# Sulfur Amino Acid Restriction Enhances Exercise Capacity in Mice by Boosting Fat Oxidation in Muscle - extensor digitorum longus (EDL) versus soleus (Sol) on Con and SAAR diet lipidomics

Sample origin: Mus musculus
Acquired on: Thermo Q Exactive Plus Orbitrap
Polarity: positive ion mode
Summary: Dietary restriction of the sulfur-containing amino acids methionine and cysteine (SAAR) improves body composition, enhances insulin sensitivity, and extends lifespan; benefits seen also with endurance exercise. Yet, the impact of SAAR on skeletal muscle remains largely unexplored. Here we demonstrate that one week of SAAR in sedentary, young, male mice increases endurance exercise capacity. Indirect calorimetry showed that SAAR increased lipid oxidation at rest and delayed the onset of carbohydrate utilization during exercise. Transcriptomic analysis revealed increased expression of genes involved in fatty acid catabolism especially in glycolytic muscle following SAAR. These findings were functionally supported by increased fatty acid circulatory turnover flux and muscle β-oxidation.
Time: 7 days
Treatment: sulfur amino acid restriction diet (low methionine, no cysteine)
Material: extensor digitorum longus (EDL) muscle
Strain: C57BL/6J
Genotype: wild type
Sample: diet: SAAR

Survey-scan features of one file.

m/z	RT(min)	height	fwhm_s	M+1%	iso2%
650.412	6.54	9.6e4	64	-	-
520.313	6.54	9.6e4	75	-	-
464.322	6.54	8.4e4	27	-	-
468.281	6.54	6.4e4	15	-	-
555.417	6.54	5.7e4	8	-	-
599.443	6.54	5.3e4	9	97	-
474.271	6.54	4.8e4	83	-	-
404.243	6.54	4.7e4	12	-	-
862.465	6.54	4.7e4	14	-	-
492.353	6.54	4.6e4	75	-	-
282.204	6.54	4.4e4	33	-	-
362.254	6.54	4.2e4	11	-	-
446.311	6.56	1.8e5	85	23	-
880.455	6.56	1.1e5	21	47	-
788.428	6.56	9.4e4	18	-	-
752.403	6.56	8.7e4	20	-	-
608.401	6.56	7.8e4	57	-	-
606.349	6.56	7.4e4	73	-	-
618.386	6.56	7.2e4	73	-	-
620.401	6.56	6.9e4	76	-	-
634.417	6.56	6.6e4	62	-	-
548.380	6.56	6.5e4	102	-	-
508.349	6.56	6.2e4	80	-	-
250.178	6.56	6.0e4	27	-	-
829.347	6.56	5.5e4	14	-	-
906.470	6.56	4.1e4	12	-	-
534.256	6.56	4.0e4	11	-	-
622.417	6.56	3.6e4	34	-	-
542.333	6.56	3.4e4	14	-	-
574.359	6.59	1.1e5	83	-	-
450.306	6.59	1.0e5	44	-	-
514.338	6.59	1.0e5	74	-	-
528.354	6.59	8.7e4	71	-	-
586.396	6.59	5.2e4	81	-	-
307.190	6.59	5.1e4	9	-	-
414.186	6.59	4.2e4	21	-	-
328.212	6.59	4.2e4	13	-	-
793.385	6.59	4.0e4	6	-	-
417.305	6.59	3.5e4	9	-	-
412.189	6.61	1.5e5	34	-	-
474.343	6.61	1.0e5	89	-	-
518.369	6.61	7.9e4	94	-	-
279.093	6.61	6.4e4	52	-	-
652.391	6.61	6.3e4	58	-	-
382.244	6.61	6.0e4	11	-	-
578.391	6.61	5.2e4	80	-	-
910.429	6.64	1.8e5	18	43	-
442.317	6.64	1.7e5	49	-	-
714.392	6.64	1.5e5	21	37	-
342.264	6.64	9.3e4	13	-	-
719.347	6.64	7.2e4	16	-	-
770.454	6.64	6.3e4	24	-	-
468.332	6.64	6.1e4	56	-	-
738.428	6.64	6.1e4	51	-	-
454.317	6.64	5.0e4	73	-	-
402.322	6.64	4.5e4	43	-	-
966.492	6.64	4.4e4	11	-	-
572.344	6.64	4.1e4	67	-	-
522.365	6.64	3.8e4	11	-	-
504.354	6.66	8.3e4	102	-	-
620.365	6.66	7.8e4	73	-	-
796.470	6.66	7.7e4	28	-	-
394.244	6.66	6.5e4	13	-	-
678.407	6.66	6.5e4	70	-	-
484.349	6.66	5.5e4	21	-	-
772.433	6.66	5.3e4	22	-	-
422.275	6.66	4.6e4	74	-	-
660.396	6.66	4.4e4	43	-	-
461.331	6.66	4.4e4	40	-	-
703.352	6.66	3.6e4	12	-	-
710.397	6.66	3.3e4	11	-	-
708.454	6.66	3.2e4	10	-	-
558.422	6.69	2.3e5	36	27	-
696.417	6.69	1.3e5	22	38	-
534.364	6.69	1.2e5	80	-	-
590.391	6.69	1.2e5	65	-	-
582.313	6.69	9.9e4	40	-	-
624.360	6.69	9.6e4	51	-	-
664.391	6.69	9.4e4	58	-	-
542.369	6.69	7.1e4	77	-	-
664.428	6.69	6.8e4	66	-	-
448.327	6.69	5.2e4	70	-	-
592.406	6.69	4.8e4	70	-	-
704.422	6.69	4.5e4	31	-	-
274.274	6.71	1.9e5	19	-	-
606.386	6.71	1.5e5	64	33	-
470.348	6.71	8.1e4	84	-	-
572.380	6.71	7.7e4	90	-	-
698.397	6.71	7.1e4	45	-	-
325.237	6.71	6.8e4	58	-	-
645.310	6.71	5.9e4	18	-	-
690.443	6.71	4.9e4	40	-	-
676.427	6.71	4.7e4	42	-	-
710.433	6.71	4.6e4	21	-	-
316.248	6.71	4.5e4	10	-	-
547.368	6.71	4.0e4	21	-	-
617.467	6.74	1.1e5	22	-	-
334.186	6.74	1.1e5	13	-	-
530.369	6.74	9.7e4	88	-	-
516.317	6.74	8.4e4	101	-	-
544.385	6.74	7.6e4	88	-	-
251.128	6.74	6.6e4	32	-	-
754.459	6.74	4.8e4	33	-	-
720.454	6.74	4.6e4	31	-	-
874.444	6.74	4.3e4	9	-	-
674.412	6.74	4.1e4	22	-	-
718.438	6.74	3.6e4	12	-	-
640.355	6.76	1.9e5	21	34	-
722.433	6.76	1.4e5	24	35	-
412.342	6.76	1.3e5	16	-	-
604.370	6.76	1.0e5	81	-	-
706.329	6.76	8.9e4	18	-	-
706.438	6.76	7.7e4	49	-	-
512.359	6.76	5.7e4	66	-	-
339.253	6.76	5.3e4	21	-	-
780.475	6.76	5.2e4	27	-	-
390.285	6.76	5.1e4	27	-	-
630.443	6.76	4.7e4	13	-	-
325.285	6.76	4.2e4	7	-	-
621.532	6.76	4.2e4	7	-	-
720.417	6.76	4.0e4	31	-	-
329.175	6.76	3.8e4	7	-	-
267.195	6.79	2.3e5	82	19	-
518.348	6.79	1.9e5	25	31	-
377.196	6.79	1.7e5	31	-	-
313.237	6.79	1.4e5	21	-	-
464.301	6.79	1.4e5	28	34	-
550.323	6.79	1.2e5	73	-	-
848.428	6.79	1.0e5	18	50	-
560.380	6.79	9.7e4	86	-	-
423.178	6.79	9.2e4	24	-	-
892.455	6.79	8.4e4	15	-	-
616.406	6.79	6.5e4	71	-	-
320.207	6.79	6.5e4	7	-	-
604.406	6.79	6.1e4	85	-	-
254.212	6.79	5.9e4	16	-	-
648.432	6.79	5.3e4	55	-	-
797.321	6.79	5.3e4	9	-	-
752.443	6.79	5.1e4	36	-	-
500.301	6.79	5.0e4	7	-	-
512.322	6.79	4.6e4	66	-	-
376.269	6.79	4.5e4	22	-	-
676.391	6.79	4.3e4	36	-	-
508.291	6.79	4.2e4	10	-	-
432.332	6.79	3.9e4	16	-	-
600.375	6.79	3.8e4	42	-	-
456.238	6.79	3.6e4	9	-	-
750.428	6.79	3.5e4	13	-	-
270.315	6.81	7.2e4	13	-	-
542.390	6.81	6.9e4	24	-	-
310.272	6.81	6.2e4	22	-	-
668.386	6.81	6.1e4	19	-	-
358.295	6.81	6.0e4	19	-	-
646.417	6.81	5.9e4	72	-	-
680.386	6.81	5.9e4	54	-	-
369.227	6.81	5.8e4	55	-	-
644.401	6.81	4.8e4	43	-	-
692.423	6.81	4.6e4	60	-	-
463.310	6.81	4.3e4	9	-	-
754.423	6.81	4.2e4	28	-	-
562.396	6.81	4.2e4	31	-	-
330.264	6.81	4.1e4	22	-	-
556.349	6.81	3.9e4	59	-	-
367.173	6.81	3.7e4	16	-	-
263.056	6.83	2.3e5	9	-	-
532.349	6.83	2.1e5	70	27	-
622.380	6.83	1.6e5	51	30	-
456.332	6.83	1.2e5	61	-	-
332.297	6.83	1.2e5	24	-	-
323.222	6.83	9.7e4	27	-	-
333.167	6.83	8.7e4	13	-	-
281.211	6.83	7.5e4	73	-	-
410.290	6.83	5.8e4	34	-	-
630.386	6.83	5.2e4	54	-	-
688.484	6.83	5.2e4	13	-	-
498.249	6.83	4.7e4	10	-	-
736.449	6.83	4.6e4	46	-	-
708.417	6.83	4.4e4	43	-	-
273.149	6.86	1.9e5	9	-	-
285.290	6.86	1.5e5	16	-	-
558.364	6.86	1.1e5	68	-	-
271.274	6.86	7.2e4	9	-	-
422.254	6.86	7.0e4	30	-	-
672.490	6.86	6.7e4	21	-	-
329.005	6.86	6.1e4	9	-	-
482.348	6.86	5.0e4	48	-	-
413.217	6.86	3.9e4	12	-	-
331.191	6.86	3.9e4	22	-	-
576.411	6.86	3.8e4	27	-	-
678.364	6.88	2.7e5	10	43	-
476.286	6.88	1.9e5	69	20	-
500.359	6.88	9.4e4	88	-	-
600.432	6.88	8.7e4	19	-	-
683.319	6.88	6.5e4	9	-	-
878.402	6.88	6.5e4	10	-	-
327.008	6.88	6.2e4	9	-	-
602.428	6.88	4.8e4	7	-	-
526.374	6.88	4.6e4	54	-	-
704.516	6.88	3.6e4	7	-	-
368.280	6.91	1.8e5	10	-	-
648.396	6.91	1.4e5	51	32	-
276.196	6.91	9.8e4	33	-	-
632.401	6.91	9.3e4	65	-	-
514.374	6.91	7.7e4	88	-	-
532.385	6.91	6.0e4	80	-	-
632.458	6.91	5.9e4	13	-	-
569.906	6.91	5.8e4	36	-	-
332.316	6.91	5.5e4	21	-	-
454.353	6.91	5.0e4	62	-	-
524.307	6.91	4.2e4	15	-	-
289.180	6.91	3.8e4	28	-	-
494.311	6.93	1.4e5	13	-	-
266.085	6.93	7.1e4	21	-	-
558.401	6.93	6.5e4	91	-	-
528.390	6.93	5.7e4	74	-	-
256.227	6.93	4.6e4	12	-	-
571.273	6.93	3.9e4	10	-	-
290.269	6.96	2.6e5	18	17	-
598.940	6.96	2.6e5	55	-	-
566.318	6.96	2.2e5	22	25	-
252.230	6.96	9.6e4	13	-	-
734.391	6.96	9.2e4	10	46	-
594.349	6.96	6.6e4	70	-	-
588.432	6.96	6.0e4	15	-	-
556.893	6.96	5.9e4	29	-	-
657.995	6.96	5.8e4	22	-	-
349.199	6.96	4.2e4	10	-	-
296.219	6.96	3.8e4	6	-	-
459.489	6.98	1.9e5	10	-	-
265.216	6.98	1.0e5	94	-	-
301.285	6.98	1.0e5	15	-	-
574.396	6.98	7.1e4	96	-	-
544.406	6.98	6.7e4	13	-	-
618.422	6.98	4.4e4	40	-	-
327.217	6.98	4.3e4	38	-	-
452.337	6.98	4.1e4	13	-	-
566.348	7.01	3.0e5	15	42	-
512.301	7.01	2.2e5	16	34	-
420.238	7.01	1.1e5	18	-	-
483.236	7.01	1.1e5	16	-	-
436.255	7.01	8.1e4	20	-	-
730.531	7.01	6.5e4	16	-	-
602.391	7.01	6.1e4	89	-	-
268.227	7.01	6.0e4	16	-	-
383.279	7.01	4.7e4	10	-	-
400.342	7.01	3.8e4	16	-	-
316.285	7.03	1.8e5	15	-	-
263.164	7.03	1.8e5	29	-	-
337.105	7.03	1.7e5	9	-	-
387.107	7.03	1.4e5	19	-	-
412.321	7.03	9.6e4	10	-	-
456.368	7.03	8.8e4	49	-	-
470.254	7.03	5.4e4	10	-	-
746.526	7.03	5.4e4	9	-	-
468.369	7.03	4.3e4	35	-	-
351.253	7.03	4.3e4	10	-	-
925.619	7.03	4.2e4	7	-	-
450.285	7.03	4.2e4	12	-	-
365.231	7.03	3.9e4	13	-	-
881.592	7.05	7.6e4	10	83	-
859.579	7.05	6.9e4	12	94	-
903.605	7.05	6.5e4	9	95	-
608.415	7.05	6.0e4	9	91	-
501.212	7.05	5.8e4	16	-	-
353.232	7.05	5.3e4	38	-	-
367.248	7.05	4.2e4	29	-	-
441.154	7.08	3.1e5	19	23	-
463.136	7.08	2.3e5	19	23	-
440.279	7.08	2.2e5	23	37	-
317.172	7.08	1.7e5	23	-	-
272.258	7.08	1.2e5	19	-	-
269.175	7.08	8.6e4	46	-	-
456.353	7.08	7.3e4	13	-	-
320.207	7.08	6.7e4	7	-	-
556.385	7.08	6.0e4	87	-	-
388.306	7.08	5.5e4	7	-	-
701.139	7.08	5.0e4	7	-	-
762.558	7.08	4.9e4	20	-	-
594.074	7.08	4.5e4	9	-	-
386.232	7.10	2.1e5	22	29	-
429.155	7.10	1.5e5	19	-	-
794.448	7.10	1.3e5	12	50	-
878.047	7.10	1.3e5	23	46	-
671.788	7.10	1.1e5	14	109	-
658.474	7.10	1.1e5	14	-	-
686.464	7.10	8.1e4	12	98	-
375.207	7.10	6.9e4	6	-	-
837.566	7.10	6.9e4	13	93	-
379.130	7.10	6.9e4	19	-	-
771.526	7.10	6.3e4	9	-	-
374.233	7.10	6.0e4	17	-	-
804.568	7.10	5.9e4	7	-	-
273.185	7.10	4.7e4	36	-	-
778.553	7.10	4.3e4	6	-	-
253.144	7.10	4.2e4	13	-	-
345.275	7.13	2.7e5	14	20	-
365.277	7.13	2.5e5	13	-	-
394.178	7.13	2.5e5	20	24	27
627.762	7.13	1.7e5	16	97	-
657.113	7.13	1.3e5	13	115	-
976.652	7.13	1.1e5	14	94	-
428.337	7.13	9.4e4	87	-	-
788.573	7.13	8.8e4	10	-	-
296.230	7.13	7.4e4	38	-	-
815.553	7.13	7.2e4	13	83	-
734.526	7.13	6.8e4	9	-	-
279.195	7.13	6.4e4	6	-	-
301.180	7.13	6.4e4	13	-	-
749.513	7.13	5.6e4	6	-	-
514.316	7.13	5.2e4	7	-	-
303.196	7.13	4.6e4	40	-	-
267.232	7.13	4.5e4	28	-	-
271.169	7.13	4.2e4	7	-	-
932.626	7.15	2.0e5	14	94	-
642.437	7.15	1.7e5	13	100	-
954.639	7.15	1.5e5	14	111	-
291.232	7.15	1.4e5	16	-	-
690.500	7.15	1.2e5	13	-	-
370.331	7.15	1.1e5	13	-	-
457.367	7.15	1.0e5	16	-	-
271.205	7.15	8.3e4	83	-	-
471.382	7.15	6.8e4	19	-	-
493.284	7.15	5.0e4	9	-	-
516.390	7.15	4.9e4	33	-	-
600.411	7.15	4.6e4	43	-	-
602.427	7.15	4.3e4	12	-	-
322.237	7.17	2.6e5	9	-	-
311.126	7.17	2.6e5	14	-	-
613.087	7.17	2.1e5	13	81	-
598.411	7.17	1.9e5	14	84	-
302.305	7.17	9.8e4	9	-	-
793.540	7.17	7.6e4	12	74	-
482.369	7.17	7.3e4	19	-	-
294.206	7.17	7.1e4	6	-	-
441.372	7.17	7.1e4	10	-	-
315.135	7.17	6.7e4	6	-	-
498.380	7.17	6.3e4	89	-	-
590.427	7.17	5.7e4	20	-	-
412.327	7.17	5.6e4	12	-	-
384.347	7.17	5.4e4	6	-	-
259.169	7.17	4.7e4	44	-	-
888.600	7.20	2.8e5	14	94	-
910.613	7.20	2.6e5	13	84	-
646.474	7.20	1.5e5	12	-	-
583.736	7.20	1.5e5	14	98	-
427.356	7.20	8.5e4	12	-	-
335.220	7.20	8.4e4	101	-	-
267.174	7.20	6.4e4	7	-	-
472.363	7.20	6.4e4	101	-	-
307.248	7.20	6.3e4	20	-	-
256.300	7.20	5.8e4	6	-	-
561.324	7.20	5.8e4	12	-	-
283.169	7.20	5.7e4	10	-	-
413.340	7.20	5.5e4	9	-	-
252.204	7.20	5.0e4	45	-	-
614.426	7.20	5.0e4	22	-	-
570.401	7.20	4.7e4	36	-	-
394.295	7.20	4.7e4	10	-	-
302.269	7.22	3.0e5	23	19	-
866.587	7.22	3.0e5	14	83	-
822.560	7.22	2.8e5	16	89	-
488.235	7.22	2.4e5	16	38	-
526.280	7.22	2.3e5	12	32	-
343.131	7.22	2.3e5	14	-	-
321.149	7.22	1.7e5	13	-	-
279.193	7.22	1.3e5	12	-	-
569.060	7.22	1.3e5	16	77	-
554.385	7.22	9.6e4	14	91	-
437.374	7.22	7.3e4	9	-	-
305.211	7.22	6.3e4	88	-	-
489.372	7.22	6.2e4	6	-	-
298.274	7.22	5.5e4	14	-	-
289.256	7.22	5.4e4	10	-	-
270.315	7.22	5.2e4	9	-	-
512.395	7.22	5.0e4	33	-	-
450.256	7.22	4.8e4	10	-	-
380.279	7.22	4.3e4	9	-	-
844.573	7.25	3.2e5	14	87	-
311.164	7.25	2.7e5	9	-	-
377.166	7.25	2.3e5	16	24	-
492.281	7.25	2.0e5	25	-	-
602.448	7.25	1.6e5	13	30	-
716.516	7.25	1.2e5	13	-	-
287.164	7.25	8.5e4	9	-	-
584.404	7.25	8.2e4	12	-	-
286.274	7.25	4.8e4	10	-	-
313.180	7.25	4.5e4	6	-	-
446.348	7.25	4.1e4	7	-	-
458.384	7.25	3.9e4	6	-	-
800.547	7.27	2.7e5	13	76	-
558.421	7.27	2.5e5	13	28	-
540.317	7.27	1.1e5	10	-	-
539.710	7.27	8.4e4	13	79	-
484.364	7.27	7.7e4	79	-	-
554.333	7.27	5.8e4	9	-	-
514.410	7.27	5.1e4	44	-	-
778.534	7.30	2.2e5	16	85	-
414.322	7.30	1.3e5	14	-	-
768.477	7.30	1.2e5	9	-	-
354.285	7.30	1.1e5	23	-	-
